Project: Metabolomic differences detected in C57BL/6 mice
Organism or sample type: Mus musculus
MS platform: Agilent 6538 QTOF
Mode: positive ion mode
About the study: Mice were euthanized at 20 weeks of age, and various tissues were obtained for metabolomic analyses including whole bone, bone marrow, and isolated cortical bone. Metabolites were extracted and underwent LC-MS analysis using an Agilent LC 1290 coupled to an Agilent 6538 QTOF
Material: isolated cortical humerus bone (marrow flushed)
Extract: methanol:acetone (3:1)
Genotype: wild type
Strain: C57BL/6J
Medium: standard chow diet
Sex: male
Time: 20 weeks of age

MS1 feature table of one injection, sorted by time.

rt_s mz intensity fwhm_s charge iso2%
330 182.052 5.9e3 22 - -
330 222.984 4.3e3 18 - -
330 196.070 2.8e3 12 - -
330 762.463 2.1e3 18 - -
330 417.045 1.8e3 15 - -
331 135.923 1.2e4 40 - -
331 148.110 4.9e3 48 - -
331 488.306 2.7e3 7 - -
331 789.540 2.6e3 19 - -
331 357.025 2.6e3 16 - -
331 786.455 2.5e3 7 2 -
331 151.045 2.2e3 11 - -
331 271.158 1.8e3 25 - -
331 221.941 1.7e3 12 - -
333 349.059 9.5e3 14 - -
333 120.907 9.4e3 91 - -
333 238.965 3.9e3 19 - -
333 240.963 3.4e3 14 - -
333 475.321 3.0e3 12 - -
333 328.003 2.4e3 12 - -
333 262.946 2.3e3 19 - -
333 389.010 1.9e3 10 - -
333 764.510 1.8e3 29 - -
333 368.036 1.5e3 30 - -
333 793.542 1.5e3 15 - -
333 164.139 1.4e3 31 - -
334 466.326 1.1e4 12 1 -
334 371.038 8.2e3 16 1 45
334 277.112 4.0e3 8 - -
334 387.016 3.8e3 14 - -
334 161.000 3.6e3 18 - -
334 539.092 3.2e3 14 - -
334 375.062 3.2e3 15 - -
334 192.995 3.1e3 22 - -
334 126.124 2.3e3 16 - -
334 428.997 2.2e3 12 - -
334 385.014 2.2e3 10 - -
334 543.105 2.2e3 10 - -
334 506.079 2.0e3 14 - -
335 169.055 1.3e4 18 - -
335 147.075 1.1e4 15 - -
335 159.003 9.4e3 16 - -
335 460.277 5.3e3 12 - -
335 101.068 5.0e3 18 - -
335 347.061 4.3e3 15 - -
335 121.086 4.1e3 105 - -
335 545.279 3.5e3 14 - -
335 351.057 3.3e3 15 - -
335 335.044 3.3e3 14 - -
335 537.092 2.6e3 10 - -
335 433.019 2.0e3 16 - -
335 387.283 1.7e3 11 - -
335 355.023 1.5e3 16 - -
335 597.047 1.5e3 8 - -
335 541.089 1.5e3 12 - -
335 598.306 1.4e3 10 - -
337 385.267 1.2e4 11 1 -
337 937.487 9.3e3 11 1 -
337 180.095 8.4e3 14 - -
337 462.294 6.7e3 11 1 -
337 527.136 4.5e3 10 - -
337 275.193 4.1e3 12 - -
337 361.269 3.7e3 12 - -
337 114.088 3.7e3 16 - -
337 728.274 3.3e3 7 - -
337 323.189 2.4e3 10 - -
337 916.558 2.2e3 11 - -
337 513.121 2.0e3 11 - -
337 963.575 1.8e3 5 - -
337 452.306 1.6e3 8 - -
337 189.120 1.4e3 11 - -
337 318.908 1.4e3 14 - -
338 564.242 8.7e3 11 1 20
338 359.084 6.8e3 15 - -
338 586.220 5.2e3 10 - -
338 369.038 4.6e3 15 - -
338 540.240 3.5e3 11 - -
338 260.948 3.3e3 26 - -
338 236.969 3.2e3 18 - -
338 582.311 3.1e3 22 - -
338 688.339 2.7e3 12 - -
338 738.295 2.4e3 11 1 -
338 345.068 2.1e3 14 - -
338 944.589 1.8e3 8 1 -
338 219.940 1.7e3 14 - -
338 426.997 1.7e3 18 - -
338 748.250 1.6e3 11 - -
340 549.274 1.3e4 11 1 -
340 570.247 9.5e3 12 1 -
340 529.302 8.3e3 12 - -
340 530.319 6.9e3 14 1 -
340 261.178 5.0e3 8 - -
340 469.772 4.5e3 10 2 -
340 213.154 4.4e3 19 - -
340 1051.563 3.8e3 10 1 -
340 508.272 3.0e3 14 - -
340 309.171 2.9e3 8 - -
340 1027.564 2.5e3 8 1 -
340 726.277 2.4e3 8 - -
340 135.102 2.3e3 20 - -
340 546.246 2.1e3 10 - -
340 1007.594 1.8e3 10 - -
340 584.200 1.4e3 8 - -
341 524.265 1.1e4 14 1 -
341 177.019 6.6e3 29 - -
341 182.056 4.4e3 12 - -
341 508.280 4.2e3 10 - -
341 308.114 3.2e3 15 - -
341 616.182 2.9e3 8 1 -
341 506.314 2.2e3 12 - -
341 509.276 1.6e3 12 - -
341 216.059 1.5e3 12 - -
341 354.276 1.4e3 10 - -
342 313.269 3.8e3 12 - -
342 337.270 2.9e3 14 - -
342 339.284 2.6e3 14 - -
342 468.303 2.1e3 7 - -
342 258.952 1.5e3 25 - -
344 157.040 4.5e3 18 - -
344 341.299 4.1e3 12 - -
344 516.246 2.0e3 8 - -
344 498.247 1.9e3 12 - -
344 520.275 1.8e3 11 - -
344 271.978 1.8e3 11 - -
344 518.255 1.7e3 11 - -
344 891.465 1.6e3 11 1 -
344 222.963 1.5e3 14 - -
345 235.163 1.2e4 19 - -
345 476.269 9.5e3 11 1 -
345 500.267 8.2e3 12 1 -
345 273.115 6.3e3 22 - -
345 651.526 2.7e3 16 1 -
345 522.253 2.6e3 12 - -
345 223.956 2.0e3 14 - -
345 538.229 1.8e3 11 - -
345 209.978 1.7e3 11 - -
345 436.275 1.6e3 10 - -
345 221.957 1.5e3 10 - -
346 240.095 7.3e3 19 1 -
346 452.269 3.8e3 10 1 -
346 567.294 2.8e3 11 2 -
346 838.542 1.6e3 10 - -
346 314.274 1.6e3 10 - -
348 227.000 3.7e3 18 - -
348 933.530 3.0e3 18 1 -
348 182.958 1.6e3 18 - -
349 111.943 4.9e3 16 - -
349 888.557 2.9e3 11 1 -
349 185.958 1.6e3 18 - -
349 653.543 1.4e3 11 - -
349 165.050 1.4e3 12 - -
350 266.051 5.0e3 23 - -
350 206.020 4.3e3 30 - -
350 228.002 2.2e3 27 - -
350 943.469 1.8e3 14 - -
350 242.976 1.8e3 16 - -
350 351.161 1.7e3 22 - -
350 178.006 1.5e3 10 - -
350 941.473 1.4e3 25 - -
352 981.512 5.1e3 10 1 28
352 931.515 3.2e3 14 1 -
352 495.766 2.7e3 11 - -
352 885.534 2.5e3 27 - -
352 925.510 2.2e3 14 1 -
352 211.993 1.5e3 14 - -
353 965.539 1.2e4 10 1 18
353 491.786 7.1e3 10 2 -
353 310.016 6.1e3 15 - -
353 288.032 6.0e3 19 - -
353 900.537 5.6e3 7 - -
353 887.552 4.6e3 14 - -
353 902.550 2.8e3 8 - -
353 468.341 2.5e3 7 - -
353 499.769 2.0e3 7 - -
353 603.523 2.0e3 11 - -
353 510.234 2.0e3 8 - -
353 319.971 1.8e3 12 - -
353 483.774 1.5e3 7 - -
353 960.580 1.5e3 7 - -
355 169.983 5.9e3 26 - -
355 876.537 4.0e3 8 1 -
355 440.308 3.3e3 10 - -
355 325.990 2.3e3 16 - -
355 236.038 2.1e3 26 - -
355 916.517 2.0e3 14 - -
355 321.971 1.6e3 37 - -
356 449.146 2.8e3 14 - -
356 112.895 2.7e3 15 - -
356 101.114 2.1e3 79 - -
356 369.245 1.7e3 12 - -
356 132.928 1.7e3 18 - -
356 287.165 1.6e3 10 - -
356 884.604 1.4e3 5 - -
357 139.104 7.5e3 38 - -
357 166.128 7.0e3 44 - -
357 826.381 4.9e3 8 - -
357 550.318 3.0e3 16 - -
357 146.093 2.6e3 7 - -
357 926.496 2.6e3 15 1 -
357 935.495 1.8e3 11 1 -
357 218.041 1.6e3 22 - -
357 862.621 1.6e3 10 - -
357 984.441 1.4e3 8 - -
359 848.365 8.0e3 8 1 -
359 871.439 5.0e3 7 - -
359 444.756 4.2e3 7 2 -
359 870.536 3.8e3 10 - -
359 445.762 3.0e3 8 - -
359 180.100 3.0e3 12 - -
359 924.482 2.9e3 12 - -
359 860.603 2.8e3 7 - -
359 443.745 2.7e3 7 - -
359 589.305 2.6e3 10 2 -
359 920.451 2.1e3 14 - -
359 925.499 2.1e3 19 - -
359 141.134 2.0e3 35 - -
359 928.481 2.0e3 7 - -
359 974.487 1.9e3 8 - -
359 945.463 1.8e3 12 - -
359 204.118 1.8e3 10 - -
359 986.464 1.6e3 8 - -
359 937.513 1.6e3 5 - -
359 973.491 1.4e3 10 - -
360 818.591 8.8e3 10 1 -
360 506.353 8.3e3 16 1 -
360 139.100 8.1e3 44 - -
360 385.165 7.8e3 8 1 -
360 821.579 7.4e3 5 - -
360 868.514 5.9e3 8 1 -
360 872.548 5.5e3 7 1 -
360 816.573 4.8e3 12 - -
360 913.515 4.3e3 11 1 -
360 836.031 4.0e3 7 - -
360 180.095 3.9e3 10 - -
360 912.510 3.2e3 8 - -
360 452.158 3.1e3 22 - -
360 442.742 3.0e3 7 - -
360 849.039 2.6e3 5 3 -
360 922.461 2.4e3 12 - -
360 930.495 2.1e3 11 1 -
360 422.753 2.1e3 8 2 -
360 208.112 2.0e3 16 - -
360 495.123 1.9e3 26 - -
360 971.480 1.6e3 8 - -
360 987.474 1.6e3 7 - -
361 383.161 1.2e4 10 1 -
361 431.746 1.1e4 10 2 -
361 886.502 1.1e4 10 1 55
361 826.531 8.2e3 7 1 -
361 896.452 6.8e3 8 1 106
361 359.163 4.6e3 11 - -
361 902.473 4.2e3 7 1 64
361 900.466 3.8e3 12 1 -
361 947.483 3.3e3 11 1 -
361 829.042 3.3e3 7 - -
361 908.490 2.7e3 11 - -
361 929.489 2.2e3 10 - -
361 115.960 2.1e3 18 - -
361 946.460 2.0e3 15 - -
361 474.139 1.9e3 8 - -
361 958.412 1.9e3 10 - -
361 954.413 1.9e3 8 - -
361 953.546 1.8e3 10 - -
361 429.740 1.7e3 5 - -
361 960.431 1.7e3 5 - -
361 975.531 1.6e3 5 - -
361 1071.606 1.6e3 7 - -
361 156.135 1.5e3 8 - -
361 1014.374 1.4e3 8 - -
363 796.611 1.3e4 10 1 -
363 802.531 8.7e3 7 1 -
363 418.744 6.3e3 8 2 -
363 432.751 5.0e3 7 1 -
363 198.081 4.9e3 29 - -
363 862.497 3.7e3 10 1 79
363 361.163 3.5e3 10 - -
363 874.456 2.5e3 11 - -
363 176.099 2.4e3 22 - -
363 906.487 2.4e3 10 - -
363 956.419 1.8e3 15 - -
363 852.669 1.7e3 7 - -
363 921.463 1.6e3 10 - -
363 489.113 1.4e3 12 - -
363 257.242 1.4e3 18 - -
364 420.247 2.3e3 5 - -
364 107.947 1.9e3 23 - -
364 892.534 1.7e3 11 1 -
365 473.140 9.5e3 16 - -
365 513.799 8.4e3 8 2 -
365 1009.565 7.8e3 7 1 25
365 822.546 7.4e3 7 - -
365 755.526 6.9e3 10 - -
365 527.815 5.8e3 7 2 -
365 420.754 4.2e3 8 - -
365 1025.535 3.6e3 8 - -
365 878.482 3.4e3 8 - -
365 860.530 3.3e3 11 1 -
365 876.490 2.9e3 10 1 -
365 366.177 2.4e3 15 - -
365 532.251 1.7e3 8 - -
365 873.462 1.7e3 7 - -
367 771.604 9.8e3 10 - -
367 337.174 7.5e3 11 - -
367 504.336 6.8e3 15 - -
367 339.176 4.1e3 10 - -
367 866.523 2.9e3 12 1 -
367 868.533 2.5e3 7 - -
367 246.179 2.5e3 19 - -
367 112.046 2.4e3 19 - -
367 476.307 2.3e3 15 - -
367 460.262 2.3e3 35 - -
367 505.789 2.1e3 10 - -
367 545.255 2.0e3 7 - -
367 979.521 2.0e3 14 1 -
367 104.951 1.9e3 11 - -
367 525.763 1.6e3 7 - -
368 335.165 9.3e3 11 1 -
368 406.740 8.1e3 7 2 -
368 755.536 5.9e3 10 - -
368 840.509 5.9e3 10 1 41
368 408.250 5.8e3 7 - -
368 838.542 5.0e3 15 1 -
368 848.454 4.1e3 7 - -
368 850.467 3.9e3 8 1 -
368 858.511 2.4e3 5 - -
368 133.076 1.7e3 19 - -
368 385.267 1.5e3 27 - -
370 748.602 1.2e4 8 1 -
370 766.560 8.5e3 8 1 -
370 162.109 6.1e3 49 - -
370 836.530 4.3e3 12 - -
370 752.509 3.8e3 10 - -
370 395.215 3.6e3 11 - -
370 311.162 3.6e3 12 - -
370 400.758 3.0e3 8 2 -
370 816.563 2.0e3 11 - -
370 943.476 1.4e3 18 - -
371 718.565 9.0e3 10 1 -
371 572.292 4.4e3 23 - -
371 415.257 3.5e3 7 - -
371 313.159 2.5e3 11 - -
371 815.549 2.5e3 11 - -
371 151.126 2.0e3 40 - -
371 740.545 1.7e3 7 - -
372 742.562 7.1e3 8 1 -
372 728.509 7.1e3 7 1 -
372 394.738 3.4e3 11 - -
372 464.345 2.5e3 11 - -
372 450.289 2.1e3 15 - -
374 326.147 5.9e3 14 1 -
374 592.256 4.8e3 20 1 -
374 524.289 4.2e3 16 - -
375 282.160 6.0e3 11 - -
375 256.127 4.9e3 7 - -
375 692.552 4.3e3 7 - -
375 840.559 2.0e3 11 - -
375 214.003 1.5e3 37 - -
376 174.143 1.0e4 31 - -
376 220.064 9.6e3 35 1 -
376 120.078 7.4e3 140 - -
376 111.088 1.9e3 19 - -
376 574.307 1.8e3 10 - -
378 192.155 1.0e4 74 - -
378 254.144 6.0e3 31 - -
378 101.962 5.7e3 31 - -
378 348.130 3.5e3 25 - -
378 371.052 1.9e3 12 - -
378 172.952 1.8e3 37 - -
378 372.118 1.8e3 11 - -
378 236.033 1.4e3 16 - -
379 535.811 9.3e3 8 2 -
379 325.181 5.5e3 37 - -
379 790.547 3.7e3 11 - -
379 522.276 3.3e3 20 - -
379 549.828 3.3e3 7 2 -
379 856.570 2.6e3 14 - -
379 1053.589 2.6e3 7 1 32
379 107.947 2.5e3 8 - -
379 875.551 2.4e3 10 - -
379 523.270 2.3e3 16 - -
379 568.264 2.1e3 12 - -
379 341.299 1.9e3 31 - -
380 853.569 6.4e3 5 1 -
380 548.288 5.5e3 22 1 -
380 427.292 5.4e3 7 - -
380 182.958 2.1e3 29 - -
380 405.115 2.0e3 8 - -
380 181.105 1.4e3 10 - -
382 899.554 1.7e3 12 - -
382 574.299 1.5e3 11 - -
383 643.279 4.8e3 26 - -
383 498.278 2.8e3 15 - -
383 305.154 2.7e3 67 - -
383 228.149 2.5e3 11 - -
383 450.282 2.2e3 10 - -
383 106.062 1.8e3 44 - -
383 444.258 1.5e3 7 - -
384 217.097 3.3e3 48 - -
384 311.168 2.9e3 31 - -
384 107.965 2.5e3 7 - -
